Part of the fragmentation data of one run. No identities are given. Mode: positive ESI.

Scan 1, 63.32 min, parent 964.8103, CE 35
| m/z | rel. int. |
|---|---|
| 414.0812 | 22 |
| 604.6189 | 17 |
| 651.0739 | 32 |
| 658.2919 | 100 |
| 734.6917 | 59 |
| 778.5950 | 37 |
| 875.5352 | 95 |

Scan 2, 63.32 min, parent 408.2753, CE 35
| m/z | rel. int. |
|---|---|
| 124.9144 | 18 |
| 140.8381 | 19 |
| 318.2733 | 18 |
| 320.1215 | 32 |
| 341.3833 | 32 |
| 355.0475 | 27 |
| 359.3318 | 26 |
| 371.3879 | 21 |
| 390.3621 | 100 |
| 391.3644 | 64 |

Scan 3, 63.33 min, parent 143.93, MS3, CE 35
| m/z | rel. int. |
|---|---|
| 93.1891 | 2 |
| 126.0384 | 100 |

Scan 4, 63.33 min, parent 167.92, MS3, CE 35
| m/z | rel. int. |
|---|---|
| 107.9450 | 20 |
| 110.0291 | 18 |
| 125.0829 | 24 |
| 126.0626 | 100 |
| 126.7582 | 19 |
| 149.9509 | 88 |

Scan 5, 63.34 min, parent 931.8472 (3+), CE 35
| m/z | rel. int. |
|---|---|
| 1850.9442 | 40 |
| 1868.7834 | 50 |
| 1899.2020 | 39 |
| 1949.6019 | 98 |
| 1959.1458 | 29 |
| 1968.5988 | 48 |
| 1974.2535 | 48 |
| 1983.5823 | 100 |
| 1990.9508 | 55 |
| 1998.4054 | 65 |

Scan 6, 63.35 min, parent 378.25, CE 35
| m/z | rel. int. |
|---|---|
| 179.0555 | 23 |
| 255.0458 | 18 |
| 289.0644 | 21 |
| 311.2433 | 19 |
| 325.1658 | 20 |
| 329.2740 | 30 |
| 333.2193 | 21 |
| 342.8044 | 24 |
| 360.2361 | 100 |
| 360.9817 | 52 |

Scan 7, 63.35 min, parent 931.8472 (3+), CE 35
| m/z | rel. int. |
|---|---|
| 1897.5170 | 83 |
| 1954.6871 | 23 |
| 1977.3346 | 20 |
| 1983.9711 | 40 |
| 1987.0535 | 26 |
| 1990.2678 | 42 |
| 1991.7516 | 20 |
| 1992.6613 | 100 |
| 1994.4695 | 27 |
| 1995.5272 | 56 |

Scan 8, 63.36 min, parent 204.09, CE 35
| m/z | rel. int. |
|---|---|
| 95.8997 | 14 |
| 113.9622 | 55 |
| 125.9960 | 48 |
| 137.9879 | 28 |
| 143.9616 | 100 |
| 149.9958 | 7 |
| 155.9877 | 21 |
| 162.1143 | 7 |
| 167.9904 | 88 |
| 186.0250 | 57 |

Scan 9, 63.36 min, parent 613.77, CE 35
| m/z | rel. int. |
|---|---|
| 279.0356 | 100 |
| 325.3896 | 32 |
| 396.9761 | 51 |
| 470.1174 | 36 |
| 523.2277 | 71 |
| 542.5673 | 43 |
| 553.5906 | 76 |
| 577.0742 | 23 |
| 577.8034 | 75 |
| 578.5779 | 16 |

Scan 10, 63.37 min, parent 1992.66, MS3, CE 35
| m/z | rel. int. |
|---|---|
| 1908.1982 | 40 |
| 1921.3696 | 100 |
| 1924.2107 | 18 |
| 1946.0630 | 41 |
| 1954.7681 | 55 |
| 1963.9585 | 41 |
| 1967.9441 | 33 |
| 1972.6814 | 62 |
| 1984.8435 | 20 |
| 1986.8987 | 70 |

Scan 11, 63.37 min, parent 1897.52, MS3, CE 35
| m/z | rel. int. |
|---|---|
| 1819.8344 | 30 |
| 1822.0245 | 33 |
| 1823.6207 | 36 |
| 1851.3022 | 100 |
| 1855.5677 | 39 |
| 1856.7506 | 62 |
| 1861.2474 | 94 |
| 1870.9476 | 51 |
| 1873.3175 | 57 |
| 1883.3063 | 59 |

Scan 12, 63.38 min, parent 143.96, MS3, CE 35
| m/z | rel. int. |
|---|---|
| 125.9494 | 100 |

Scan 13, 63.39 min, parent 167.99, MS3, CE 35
| m/z | rel. int. |
|---|---|
| 99.0241 | 9 |
| 109.4666 | 17 |
| 110.1617 | 64 |
| 112.0155 | 16 |
| 126.0045 | 100 |
| 126.9474 | 4 |
| 149.9133 | 80 |

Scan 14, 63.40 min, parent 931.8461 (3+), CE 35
| m/z | rel. int. |
|---|---|
| 1892.3821 | 29 |
| 1945.2028 | 35 |
| 1971.8362 | 100 |
| 1978.6194 | 61 |
| 1980.4280 | 36 |
| 1981.5033 | 31 |
| 1982.4402 | 45 |
| 1983.5076 | 31 |
| 1984.9052 | 37 |
| 1999.9382 | 46 |

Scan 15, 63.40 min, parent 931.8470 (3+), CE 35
| m/z | rel. int. |
|---|---|
| 1923.1801 | 23 |
| 1929.3220 | 20 |
| 1948.9427 | 12 |
| 1955.1517 | 19 |
| 1968.9933 | 13 |
| 1970.6525 | 13 |
| 1972.7682 | 100 |
| 1975.9928 | 22 |
| 1992.3876 | 15 |
| 1994.8695 | 84 |

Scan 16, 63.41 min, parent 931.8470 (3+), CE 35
| m/z | rel. int. |
|---|---|
| 1890.3206 | 25 |
| 1906.3469 | 36 |
| 1928.1923 | 18 |
| 1939.0236 | 11 |
| 1955.2523 | 24 |
| 1957.6887 | 48 |
| 1966.9841 | 49 |
| 1971.2826 | 24 |
| 1994.2379 | 100 |
| 1996.9128 | 44 |

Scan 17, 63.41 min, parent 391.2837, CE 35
| m/z | rel. int. |
|---|---|
| 148.9658 | 81 |
| 150.0644 | 55 |
| 166.9601 | 26 |
| 203.1657 | 31 |
| 289.8858 | 86 |
| 302.0848 | 31 |
| 334.3802 | 60 |
| 343.3666 | 51 |
| 351.1611 | 33 |
| 374.3684 | 100 |

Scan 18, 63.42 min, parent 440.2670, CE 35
| m/z | rel. int. |
|---|---|
| 228.9602 | 57 |
| 255.9050 | 36 |
| 325.1149 | 42 |
| 343.2978 | 41 |
| 368.8770 | 52 |
| 386.9337 | 40 |
| 405.2940 | 31 |
| 422.1844 | 31 |
| 423.2312 | 100 |
| 430.8640 | 28 |

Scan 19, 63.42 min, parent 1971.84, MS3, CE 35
| m/z | rel. int. |
|---|---|
| 1766.5857 | 19 |
| 1887.5444 | 18 |
| 1937.5723 | 41 |
| 1946.4685 | 20 |
| 1947.8506 | 100 |
| 1952.1423 | 21 |
| 1959.1199 | 47 |
| 1961.8052 | 47 |
| 1963.9358 | 26 |
| 1966.5759 | 42 |

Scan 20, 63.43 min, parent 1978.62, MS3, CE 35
| m/z | rel. int. |
|---|---|
| 1874.2292 | 17 |
| 1878.9761 | 11 |
| 1919.7781 | 12 |
| 1929.8738 | 34 |
| 1955.6772 | 35 |
| 1960.6121 | 100 |
| 1968.6023 | 67 |
| 1970.2781 | 43 |
| 1975.0378 | 53 |
| 1976.9160 | 30 |

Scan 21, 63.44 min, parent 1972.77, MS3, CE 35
| m/z | rel. int. |
|---|---|
| 1874.6023 | 40 |
| 1908.3027 | 22 |
| 1913.4038 | 45 |
| 1930.8704 | 57 |
| 1932.0967 | 77 |
| 1933.0767 | 23 |
| 1955.9778 | 100 |
| 1959.0061 | 37 |
| 1961.9075 | 37 |
| 1970.5579 | 27 |

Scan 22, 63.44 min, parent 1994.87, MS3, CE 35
| m/z | rel. int. |
|---|---|
| 1901.5820 | 52 |
| 1942.3074 | 100 |
| 1954.0188 | 53 |
| 1965.5754 | 76 |
| 1977.7405 | 75 |
| 1982.1255 | 43 |
| 1983.7810 | 38 |
| 1985.9114 | 68 |
| 1990.0374 | 89 |
| 1990.9570 | 62 |

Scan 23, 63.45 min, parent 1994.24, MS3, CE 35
| m/z | rel. int. |
|---|---|
| 1948.5466 | 25 |
| 1954.7791 | 22 |
| 1970.4417 | 100 |
| 1976.2869 | 34 |
| 1979.5608 | 31 |
| 1980.9185 | 27 |
| 1981.9329 | 39 |
| 1989.6287 | 29 |
| 1990.6692 | 45 |
| 1991.8506 | 28 |

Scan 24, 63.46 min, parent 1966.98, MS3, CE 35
| m/z | rel. int. |
|---|---|
| 1882.6362 | 21 |
| 1908.8008 | 28 |
| 1918.1274 | 18 |
| 1934.0920 | 78 |
| 1943.1506 | 38 |
| 1946.0947 | 18 |
| 1955.9460 | 22 |
| 1957.8699 | 96 |
| 1960.2048 | 43 |
| 1963.0430 | 100 |

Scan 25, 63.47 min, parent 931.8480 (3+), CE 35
| m/z | rel. int. |
|---|---|
| 1930.8127 | 33 |
| 1937.9509 | 47 |
| 1964.6638 | 26 |
| 1976.8870 | 100 |
| 1981.7074 | 24 |
| 1987.3214 | 28 |
| 1987.9940 | 40 |
| 1988.6039 | 30 |
| 1991.3466 | 39 |
| 1999.6293 | 24 |

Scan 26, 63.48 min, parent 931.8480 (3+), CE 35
| m/z | rel. int. |
|---|---|
| 893.0091 | 51 |
| 1282.4279 | 18 |
| 1939.9974 | 100 |
| 1950.7699 | 34 |
| 1962.1091 | 30 |
| 1970.1722 | 39 |
| 1975.5016 | 20 |
| 1982.2404 | 31 |
| 1988.0170 | 33 |
| 1991.9550 | 23 |

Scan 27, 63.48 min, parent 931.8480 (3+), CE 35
| m/z | rel. int. |
|---|---|
| 1853.6659 | 28 |
| 1948.0618 | 32 |
| 1960.9498 | 33 |
| 1961.9781 | 47 |
| 1978.8229 | 43 |
| 1980.5143 | 55 |
| 1982.7288 | 87 |
| 1986.2820 | 26 |
| 1990.9615 | 100 |
| 1994.9338 | 78 |

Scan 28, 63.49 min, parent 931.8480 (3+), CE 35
| m/z | rel. int. |
|---|---|
| 1873.7013 | 48 |
| 1916.7756 | 33 |
| 1964.2037 | 32 |
| 1968.3914 | 35 |
| 1978.0154 | 62 |
| 1982.7943 | 46 |
| 1984.1077 | 50 |
| 1985.1790 | 35 |
| 1988.4608 | 100 |
| 1998.5831 | 62 |

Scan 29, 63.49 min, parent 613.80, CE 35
| m/z | rel. int. |
|---|---|
| 246.8571 | 42 |
| 304.3066 | 42 |
| 345.3564 | 57 |
| 361.8673 | 51 |
| 523.0547 | 46 |
| 552.9025 | 44 |
| 575.3307 | 99 |
| 577.5488 | 46 |
| 591.0729 | 54 |
| 596.5483 | 100 |

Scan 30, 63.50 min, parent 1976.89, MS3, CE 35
| m/z | rel. int. |
|---|---|
| 1898.5005 | 36 |
| 1928.6462 | 18 |
| 1932.9319 | 15 |
| 1937.2195 | 53 |
| 1941.6902 | 100 |
| 1954.6599 | 21 |
| 1956.1443 | 35 |
| 1967.1196 | 56 |
| 1970.2378 | 17 |
| 1972.9041 | 17 |

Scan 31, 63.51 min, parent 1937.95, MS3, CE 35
| m/z | rel. int. |
|---|---|
| 1714.0439 | 60 |
| 1850.8889 | 27 |
| 1878.3130 | 54 |
| 1897.2280 | 31 |
| 1897.9412 | 78 |
| 1903.0791 | 30 |
| 1924.8884 | 33 |
| 1925.9641 | 98 |
| 1927.8071 | 100 |
| 1930.6663 | 36 |

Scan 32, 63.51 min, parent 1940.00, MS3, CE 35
| m/z | rel. int. |
|---|---|
| 1839.3242 | 38 |
| 1882.2273 | 38 |
| 1890.1313 | 65 |
| 1899.8123 | 97 |
| 1901.8188 | 63 |
| 1917.2634 | 90 |
| 1918.3132 | 54 |
| 1926.4087 | 95 |
| 1934.3342 | 69 |
| 1938.1875 | 100 |

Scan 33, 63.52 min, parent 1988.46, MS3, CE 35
| m/z | rel. int. |
|---|---|
| 1934.5203 | 100 |
| 1942.5046 | 37 |
| 1950.3586 | 23 |
| 1956.4202 | 31 |
| 1966.0110 | 27 |
| 1967.1367 | 25 |
| 1969.3779 | 37 |
| 1976.7815 | 44 |
| 1977.9143 | 78 |
| 1980.0593 | 19 |

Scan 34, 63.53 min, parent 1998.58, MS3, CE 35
| m/z | rel. int. |
|---|---|
| 1940.4102 | 23 |
| 1957.6982 | 42 |
| 1963.9226 | 98 |
| 1966.9861 | 36 |
| 1968.6960 | 100 |
| 1972.7258 | 56 |
| 1973.5859 | 33 |
| 1985.0100 | 23 |
| 1993.8628 | 66 |
| 1996.1667 | 33 |

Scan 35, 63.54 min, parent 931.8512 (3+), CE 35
| m/z | rel. int. |
|---|---|
| 1892.1140 | 29 |
| 1940.8287 | 48 |
| 1966.4078 | 100 |
| 1972.6970 | 96 |
| 1974.1178 | 90 |
| 1980.7181 | 28 |
| 1983.0155 | 72 |
| 1984.6887 | 50 |
| 1993.3625 | 45 |
| 1996.9636 | 71 |

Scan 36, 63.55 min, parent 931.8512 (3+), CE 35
| m/z | rel. int. |
|---|---|
| 893.2496 | 65 |
| 1930.0717 | 53 |
| 1953.9323 | 38 |
| 1976.6840 | 75 |
| 1979.0973 | 49 |
| 1983.4493 | 43 |
| 1988.4755 | 45 |
| 1991.0651 | 100 |
| 1997.6204 | 52 |
| 1998.8011 | 44 |

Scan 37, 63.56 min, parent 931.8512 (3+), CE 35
| m/z | rel. int. |
|---|---|
| 1902.0150 | 49 |
| 1906.6217 | 25 |
| 1929.5138 | 34 |
| 1962.3112 | 40 |
| 1969.6490 | 44 |
| 1972.4242 | 100 |
| 1988.6022 | 40 |
| 1992.2682 | 29 |
| 1993.8068 | 78 |
| 1995.5441 | 40 |

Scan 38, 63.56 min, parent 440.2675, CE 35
| m/z | rel. int. |
|---|---|
| 158.9261 | 32 |
| 191.0790 | 20 |
| 294.3412 | 22 |
| 353.4254 | 45 |
| 385.2628 | 19 |
| 389.1315 | 18 |
| 395.3618 | 37 |
| 403.8503 | 21 |
| 422.2003 | 100 |
| 423.6772 | 32 |

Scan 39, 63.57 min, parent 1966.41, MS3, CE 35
| m/z | rel. int. |
|---|---|
| 1857.2971 | 29 |
| 1890.9119 | 35 |
| 1891.5996 | 92 |
| 1920.5212 | 85 |
| 1924.8079 | 30 |
| 1931.5183 | 82 |
| 1950.0305 | 36 |
| 1959.5745 | 31 |
| 1961.2727 | 54 |
| 1962.9143 | 100 |

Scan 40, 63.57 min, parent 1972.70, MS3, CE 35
| m/z | rel. int. |
|---|---|
| 1714.7209 | 49 |
| 1920.4690 | 58 |
| 1925.9597 | 44 |
| 1928.4556 | 100 |
| 1931.4001 | 49 |
| 1932.9990 | 56 |
| 1943.1511 | 50 |
| 1944.9780 | 40 |
| 1956.9788 | 72 |
| 1957.9624 | 77 |

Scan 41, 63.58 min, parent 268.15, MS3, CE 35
| m/z | rel. int. |
|---|---|
| 212.0806 | 100 |
| 252.1015 | 5 |

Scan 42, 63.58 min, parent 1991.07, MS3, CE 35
| m/z | rel. int. |
|---|---|
| 1861.2583 | 10 |
| 1892.7454 | 15 |
| 1926.3960 | 17 |
| 1949.8838 | 7 |
| 1952.8577 | 100 |
| 1957.2559 | 13 |
| 1959.5237 | 11 |
| 1962.7400 | 10 |
| 1966.6492 | 15 |
| 1969.3535 | 7 |

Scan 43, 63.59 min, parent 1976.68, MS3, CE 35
| m/z | rel. int. |
|---|---|
| 1864.3486 | 11 |
| 1873.9380 | 20 |
| 1895.2771 | 12 |
| 1922.7014 | 22 |
| 1955.9153 | 69 |
| 1959.7722 | 16 |
| 1961.0608 | 11 |
| 1963.3821 | 40 |
| 1964.8440 | 14 |
| 1969.8955 | 100 |

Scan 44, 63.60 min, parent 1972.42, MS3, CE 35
| m/z | rel. int. |
|---|---|
| 1848.2866 | 35 |
| 1912.9812 | 96 |
| 1919.6116 | 39 |
| 1924.4919 | 61 |
| 1936.8899 | 58 |
| 1943.1819 | 63 |
| 1944.9434 | 37 |
| 1957.5325 | 36 |
| 1960.4949 | 100 |
| 1962.8289 | 95 |

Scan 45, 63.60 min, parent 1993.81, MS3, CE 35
| m/z | rel. int. |
|---|---|
| 1911.2249 | 59 |
| 1956.2051 | 44 |
| 1961.6270 | 56 |
| 1965.9038 | 47 |
| 1968.4312 | 32 |
| 1969.4939 | 54 |
| 1970.5754 | 61 |
| 1982.8120 | 41 |
| 1984.2771 | 62 |
| 1987.9944 | 100 |

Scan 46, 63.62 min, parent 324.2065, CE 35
| m/z | rel. int. |
|---|---|
| 212.1360 | 2 |
| 268.1263 | 100 |

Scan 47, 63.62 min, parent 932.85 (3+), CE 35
| m/z | rel. int. |
|---|---|
| 893.2136 | 69 |
| 1856.7927 | 58 |
| 1965.1813 | 48 |
| 1966.2955 | 49 |
| 1968.7303 | 53 |
| 1986.7347 | 56 |
| 1991.4832 | 71 |
| 1994.2877 | 100 |
| 1997.3303 | 78 |
| 1998.1984 | 89 |

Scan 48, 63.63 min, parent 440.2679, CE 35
| m/z | rel. int. |
|---|---|
| 134.9251 | 71 |
| 200.7784 | 31 |
| 369.2335 | 48 |
| 379.8074 | 31 |
| 398.9346 | 22 |
| 405.2473 | 19 |
| 410.7596 | 72 |
| 417.0705 | 27 |
| 418.4702 | 40 |
| 422.2036 | 100 |

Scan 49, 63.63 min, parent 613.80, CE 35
| m/z | rel. int. |
|---|---|
| 295.2417 | 19 |
| 307.0822 | 28 |
| 476.2092 | 35 |
| 589.9454 | 25 |
| 595.0385 | 100 |

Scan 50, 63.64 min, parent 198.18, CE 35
| m/z | rel. int. |
|---|---|
| 67.0157 | 30 |
| 83.0417 | 47 |
| 100.0543 | 49 |
| 107.0420 | 45 |
| 120.9415 | 55 |
| 156.8034 | 29 |
| 163.1178 | 49 |
| 167.9279 | 27 |
| 180.1624 | 100 |
| 188.9387 | 28 |

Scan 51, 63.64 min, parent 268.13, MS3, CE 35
| m/z | rel. int. |
|---|---|
| 212.0601 | 100 |
| 252.1465 | 6 |

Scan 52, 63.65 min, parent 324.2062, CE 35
| m/z | rel. int. |
|---|---|
| 211.9538 | 2 |
| 268.1517 | 100 |

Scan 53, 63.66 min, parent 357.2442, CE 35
| m/z | rel. int. |
|---|---|
| 226.9905 | 3 |
| 321.2687 | 11 |
| 339.2693 | 100 |

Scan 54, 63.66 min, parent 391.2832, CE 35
| m/z | rel. int. |
|---|---|
| 162.8499 | 28 |
| 167.0019 | 66 |
| 189.1283 | 27 |
| 261.9091 | 58 |
| 268.2427 | 29 |
| 280.1632 | 38 |
| 343.2215 | 100 |
| 356.9583 | 56 |
| 374.3134 | 54 |
| 375.0738 | 100 |

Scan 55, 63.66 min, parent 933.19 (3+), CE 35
| m/z | rel. int. |
|---|---|
| 1929.2013 | 34 |
| 1931.4789 | 31 |
| 1952.6698 | 31 |
| 1956.2648 | 100 |
| 1973.5607 | 61 |
| 1976.3370 | 45 |
| 1985.5436 | 47 |
| 1991.4753 | 71 |
| 1994.0955 | 32 |
| 1995.2424 | 47 |

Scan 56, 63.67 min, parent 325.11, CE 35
| m/z | rel. int. |
|---|---|
| 162.8658 | 13 |
| 166.0059 | 4 |
| 258.7135 | 5 |
| 265.0911 | 4 |
| 268.1926 | 100 |
| 269.1946 | 91 |
| 270.8939 | 7 |
| 278.8693 | 4 |
| 288.7953 | 20 |
| 307.2116 | 36 |

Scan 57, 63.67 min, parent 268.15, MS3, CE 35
| m/z | rel. int. |
|---|---|
| 212.0236 | 100 |
| 252.2162 | 5 |

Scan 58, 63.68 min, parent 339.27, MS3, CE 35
| m/z | rel. int. |
|---|---|
| 134.9261 | 5 |
| 161.2531 | 6 |
| 169.0256 | 5 |
| 171.1090 | 5 |
| 175.3193 | 6 |
| 242.8801 | 6 |
| 281.1256 | 5 |
| 303.2728 | 33 |
| 311.1925 | 5 |
| 321.3302 | 100 |

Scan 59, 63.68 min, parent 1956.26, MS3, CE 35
| m/z | rel. int. |
|---|---|
| 1883.0090 | 90 |
| 1895.4634 | 70 |
| 1897.2551 | 48 |
| 1922.9309 | 100 |
| 1926.6189 | 87 |
| 1933.8176 | 42 |
| 1936.2488 | 82 |
| 1938.4744 | 61 |
| 1950.1472 | 86 |
| 1951.1897 | 40 |

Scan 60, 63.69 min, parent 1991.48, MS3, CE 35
| m/z | rel. int. |
|---|---|
| 1933.8057 | 25 |
| 1955.3625 | 32 |
| 1959.4380 | 31 |
| 1965.5667 | 61 |
| 1971.7668 | 38 |
| 1974.6272 | 100 |
| 1984.6296 | 70 |
| 1985.9050 | 76 |
| 1987.2974 | 28 |
| 1989.8596 | 27 |

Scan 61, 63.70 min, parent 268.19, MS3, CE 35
| m/z | rel. int. |
|---|---|
| 165.9528 | 3 |
| 212.0891 | 100 |
| 252.2010 | 7 |

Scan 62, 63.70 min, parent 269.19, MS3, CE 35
| m/z | rel. int. |
|---|---|
| 185.1288 | 3 |
| 212.0210 | 32 |
| 213.1335 | 100 |
| 253.4860 | 10 |

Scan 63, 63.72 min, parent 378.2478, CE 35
| m/z | rel. int. |
|---|---|
| 145.0888 | 34 |
| 192.9416 | 29 |
| 247.1226 | 37 |
| 288.9102 | 30 |
| 290.1906 | 46 |
| 308.3660 | 28 |
| 342.0679 | 33 |
| 342.7787 | 75 |
| 360.3862 | 100 |
| 361.1353 | 45 |

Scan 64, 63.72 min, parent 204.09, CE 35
| m/z | rel. int. |
|---|---|
| 95.9597 | 16 |
| 113.9116 | 54 |
| 125.9440 | 47 |
| 137.8871 | 29 |
| 143.9046 | 87 |
| 144.9274 | 9 |
| 149.9518 | 7 |
| 156.0900 | 18 |
| 167.9274 | 100 |
| 186.0204 | 51 |

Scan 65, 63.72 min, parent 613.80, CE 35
| m/z | rel. int. |
|---|---|
| 357.2229 | 58 |
| 369.2852 | 22 |
| 406.4525 | 40 |
| 425.3530 | 58 |
| 473.2480 | 27 |
| 483.3773 | 21 |
| 493.3416 | 34 |
| 517.2410 | 26 |
| 545.1478 | 19 |
| 595.2160 | 100 |

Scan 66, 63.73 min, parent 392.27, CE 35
| m/z | rel. int. |
|---|---|
| 149.0359 | 54 |
| 150.0872 | 72 |
| 280.0549 | 62 |
| 320.1154 | 23 |
| 341.0396 | 30 |
| 343.3134 | 79 |
| 357.0393 | 45 |
| 374.1842 | 33 |
| 375.1620 | 100 |
| 382.6911 | 29 |

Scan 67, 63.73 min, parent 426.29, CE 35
| m/z | rel. int. |
|---|---|
| 191.1913 | 15 |
| 211.2305 | 16 |
| 267.2106 | 14 |
| 300.1917 | 17 |
| 366.2466 | 18 |
| 377.0635 | 36 |
| 379.8885 | 18 |
| 385.3769 | 14 |
| 390.3718 | 38 |
| 408.2041 | 100 |

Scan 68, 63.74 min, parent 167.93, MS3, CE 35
| m/z | rel. int. |
|---|---|
| 107.8598 | 15 |
| 109.8530 | 100 |
| 121.8880 | 15 |
| 124.0465 | 3 |
| 126.0594 | 61 |
| 127.0898 | 2 |
| 138.0769 | 7 |
| 149.8760 | 60 |

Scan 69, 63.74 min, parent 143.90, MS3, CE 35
| m/z | rel. int. |
|---|---|
| 126.0085 | 100 |

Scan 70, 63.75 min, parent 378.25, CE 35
| m/z | rel. int. |
|---|---|
| 125.0840 | 18 |
| 136.8996 | 18 |
| 160.8830 | 15 |
| 164.9316 | 17 |
| 215.1425 | 16 |
| 247.2877 | 15 |
| 343.2579 | 39 |
| 347.0324 | 29 |
| 360.0358 | 54 |
| 360.8957 | 100 |

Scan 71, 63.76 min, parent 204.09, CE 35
| m/z | rel. int. |
|---|---|
| 95.9981 | 9 |
| 114.0061 | 48 |
| 125.9902 | 47 |
| 126.9350 | 7 |
| 138.0390 | 26 |
| 144.0010 | 98 |
| 149.9297 | 9 |
| 156.0345 | 16 |
| 168.0081 | 100 |
| 186.0889 | 52 |

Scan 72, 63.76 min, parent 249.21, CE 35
| m/z | rel. int. |
|---|---|
| 114.8737 | 19 |
| 116.8624 | 15 |
| 172.9988 | 100 |
| 189.1596 | 7 |
| 191.0822 | 4 |
| 193.2351 | 7 |
| 203.0052 | 12 |
| 206.9683 | 7 |
| 221.0509 | 3 |
| 230.9733 | 29 |

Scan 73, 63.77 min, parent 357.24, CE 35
| m/z | rel. int. |
|---|---|
| 263.1962 | 4 |
| 268.9395 | 3 |
| 321.3797 | 11 |
| 339.1830 | 100 |
| 339.9787 | 2 |

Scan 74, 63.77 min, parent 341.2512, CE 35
| m/z | rel. int. |
|---|---|
| 139.0304 | 2 |
| 195.2278 | 2 |
| 227.0688 | 3 |
| 247.1647 | 3 |
| 289.0441 | 2 |
| 307.3337 | 3 |
| 325.2160 | 100 |
| 326.3742 | 6 |

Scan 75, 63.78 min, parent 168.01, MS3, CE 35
| m/z | rel. int. |
|---|---|
| 109.9228 | 79 |
| 126.0163 | 85 |
| 127.1509 | 13 |
| 138.0290 | 100 |
| 149.9495 | 63 |

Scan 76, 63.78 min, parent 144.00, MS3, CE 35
| m/z | rel. int. |
|---|---|
| 83.8977 | 2 |
| 126.0292 | 100 |

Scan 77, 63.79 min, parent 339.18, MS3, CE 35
| m/z | rel. int. |
|---|---|
| 100.9899 | 3 |
| 121.0964 | 3 |
| 161.2972 | 6 |
| 185.0490 | 4 |
| 203.1091 | 3 |
| 216.0845 | 3 |
| 232.9811 | 3 |
| 249.1558 | 3 |
| 310.9407 | 4 |
| 321.2271 | 100 |

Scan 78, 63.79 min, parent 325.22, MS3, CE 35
| m/z | rel. int. |
|---|---|
| 143.2716 | 4 |
| 145.0838 | 7 |
| 157.0007 | 5 |
| 163.2462 | 5 |
| 177.0690 | 8 |
| 200.8961 | 5 |
| 247.2949 | 31 |
| 249.3393 | 8 |
| 279.2666 | 6 |
| 307.2789 | 100 |

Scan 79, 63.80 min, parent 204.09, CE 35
| m/z | rel. int. |
|---|---|
| 95.9388 | 12 |
| 113.9100 | 79 |
| 125.9310 | 46 |
| 138.0368 | 28 |
| 143.9314 | 97 |
| 149.9685 | 10 |
| 156.0723 | 20 |
| 162.1095 | 10 |
| 168.0128 | 100 |
| 186.0789 | 68 |

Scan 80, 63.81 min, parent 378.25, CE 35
| m/z | rel. int. |
|---|---|
| 139.0751 | 12 |
| 179.1079 | 16 |
| 271.1441 | 15 |
| 287.7705 | 29 |
| 289.2472 | 19 |
| 316.9228 | 13 |
| 329.0209 | 26 |
| 342.9732 | 49 |
| 360.2312 | 100 |
| 361.2246 | 24 |

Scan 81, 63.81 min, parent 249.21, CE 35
| m/z | rel. int. |
|---|---|
| 172.9371 | 100 |
| 174.8867 | 10 |
| 191.1747 | 8 |
| 192.8964 | 5 |
| 203.1362 | 5 |
| 207.1850 | 5 |
| 213.1458 | 7 |
| 221.1716 | 4 |
| 230.9341 | 33 |
| 240.0568 | 5 |

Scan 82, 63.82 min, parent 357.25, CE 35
| m/z | rel. int. |
|---|---|
| 241.0867 | 2 |
| 315.9829 | 4 |
| 321.1762 | 11 |
| 339.2385 | 100 |
| 340.2583 | 2 |

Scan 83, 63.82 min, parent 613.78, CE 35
| m/z | rel. int. |
|---|---|
| 291.2128 | 23 |
| 382.9409 | 16 |
| 432.2264 | 72 |
| 454.8102 | 29 |
| 506.2387 | 38 |
| 567.8211 | 48 |
| 572.4194 | 21 |
| 583.3157 | 66 |
| 595.2589 | 100 |
| 595.9528 | 54 |

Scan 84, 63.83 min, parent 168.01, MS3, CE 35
| m/z | rel. int. |
|---|---|
| 108.8157 | 13 |
| 110.0586 | 24 |
| 122.0649 | 6 |
| 126.0334 | 100 |
| 126.9300 | 39 |
| 138.0505 | 52 |
| 150.0147 | 43 |

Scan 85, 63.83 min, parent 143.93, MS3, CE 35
| m/z | rel. int. |
|---|---|
| 113.5778 | 3 |
| 125.8890 | 100 |

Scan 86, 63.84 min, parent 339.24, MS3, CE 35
| m/z | rel. int. |
|---|---|
| 144.7855 | 2 |
| 149.0676 | 6 |
| 173.1206 | 3 |
| 195.1843 | 2 |
| 203.2239 | 3 |
| 227.3066 | 3 |
| 239.1304 | 7 |
| 277.1572 | 4 |
| 303.2126 | 6 |
| 321.3685 | 100 |

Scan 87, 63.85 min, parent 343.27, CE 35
| m/z | rel. int. |
|---|---|
| 229.0037 | 2 |
| 290.3596 | 3 |
| 294.1053 | 3 |
| 307.3091 | 2 |
| 325.2738 | 100 |
| 326.1495 | 3 |
| 334.0219 | 3 |

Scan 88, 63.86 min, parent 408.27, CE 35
| m/z | rel. int. |
|---|---|
| 187.0241 | 25 |
| 189.0917 | 21 |
| 241.2565 | 26 |
| 337.1530 | 35 |
| 349.1363 | 25 |
| 359.0960 | 25 |
| 365.2385 | 30 |
| 372.2774 | 28 |
| 390.2497 | 60 |
| 391.1936 | 100 |

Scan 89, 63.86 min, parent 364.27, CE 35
| m/z | rel. int. |
|---|---|
| 117.0426 | 27 |
| 210.8550 | 23 |
| 224.9168 | 23 |
| 295.3588 | 100 |
| 297.1400 | 64 |
| 315.2242 | 52 |
| 328.8731 | 81 |
| 345.3079 | 29 |
| 346.3921 | 45 |
| 349.3729 | 100 |

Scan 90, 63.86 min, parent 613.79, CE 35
| m/z | rel. int. |
|---|---|
| 310.2125 | 25 |
| 441.4951 | 22 |
| 447.8906 | 77 |
| 504.0811 | 12 |
| 523.0767 | 100 |
| 546.0731 | 37 |
| 570.1403 | 85 |
| 596.6287 | 43 |

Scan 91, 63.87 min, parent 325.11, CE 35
| m/z | rel. int. |
|---|---|
| 126.8522 | 4 |
| 134.8563 | 2 |
| 235.0512 | 5 |
| 241.1527 | 3 |
| 268.2080 | 53 |
| 269.2061 | 100 |
| 270.9375 | 4 |
| 283.9524 | 4 |
| 289.0056 | 23 |
| 307.2224 | 24 |

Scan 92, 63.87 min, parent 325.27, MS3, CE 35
| m/z | rel. int. |
|---|---|
| 170.9448 | 9 |
| 185.1166 | 5 |
| 207.3437 | 14 |
| 229.1121 | 18 |
| 236.9669 | 17 |
| 238.6288 | 12 |
| 257.4069 | 5 |
| 279.3433 | 11 |
| 289.2100 | 8 |
| 307.3145 | 100 |

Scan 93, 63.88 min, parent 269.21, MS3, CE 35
| m/z | rel. int. |
|---|---|
| 75.6132 | 3 |
| 133.1137 | 2 |
| 212.2550 | 64 |
| 213.2156 | 100 |

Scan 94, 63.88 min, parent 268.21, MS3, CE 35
| m/z | rel. int. |
|---|---|
| 212.1845 | 100 |
| 213.1431 | 14 |
| 230.6887 | 13 |

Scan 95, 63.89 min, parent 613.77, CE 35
| m/z | rel. int. |
|---|---|
| 368.9443 | 79 |
| 456.9661 | 100 |
| 511.4194 | 60 |
| 595.4119 | 85 |
| 599.9419 | 28 |

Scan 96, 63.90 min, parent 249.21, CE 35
| m/z | rel. int. |
|---|---|
| 114.8582 | 26 |
| 116.9452 | 4 |
| 126.9070 | 6 |
| 135.0008 | 12 |
| 172.8357 | 100 |
| 175.0726 | 6 |
| 213.1416 | 7 |
| 221.0839 | 6 |
| 230.9552 | 32 |
| 239.9874 | 14 |

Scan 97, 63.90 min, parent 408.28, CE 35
| m/z | rel. int. |
|---|---|
| 185.1552 | 54 |
| 240.9379 | 67 |
| 284.8021 | 23 |
| 339.0755 | 52 |
| 390.1715 | 100 |
| 391.7820 | 32 |

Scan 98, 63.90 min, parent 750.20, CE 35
| m/z | rel. int. |
|---|---|
| 476.0583 | 36 |
| 503.3822 | 23 |
| 511.8787 | 51 |
| 514.0912 | 100 |
| 570.2916 | 55 |
| 731.0179 | 26 |

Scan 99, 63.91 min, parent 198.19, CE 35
| m/z | rel. int. |
|---|---|
| 83.0789 | 49 |
| 94.9011 | 19 |
| 96.9717 | 100 |
| 100.0729 | 24 |
| 106.9327 | 49 |
| 111.1180 | 21 |
| 121.0074 | 41 |
| 125.0073 | 40 |
| 128.0588 | 19 |
| 179.9165 | 92 |

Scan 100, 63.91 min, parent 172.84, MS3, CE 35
| m/z | rel. int. |
|---|---|
| 59.1028 | 23 |
| 100.8186 | 63 |
| 117.0300 | 100 |

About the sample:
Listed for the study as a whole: food metagenome, blank sample
MS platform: LTQ-FT (Thermo Fisher Scientific)
Run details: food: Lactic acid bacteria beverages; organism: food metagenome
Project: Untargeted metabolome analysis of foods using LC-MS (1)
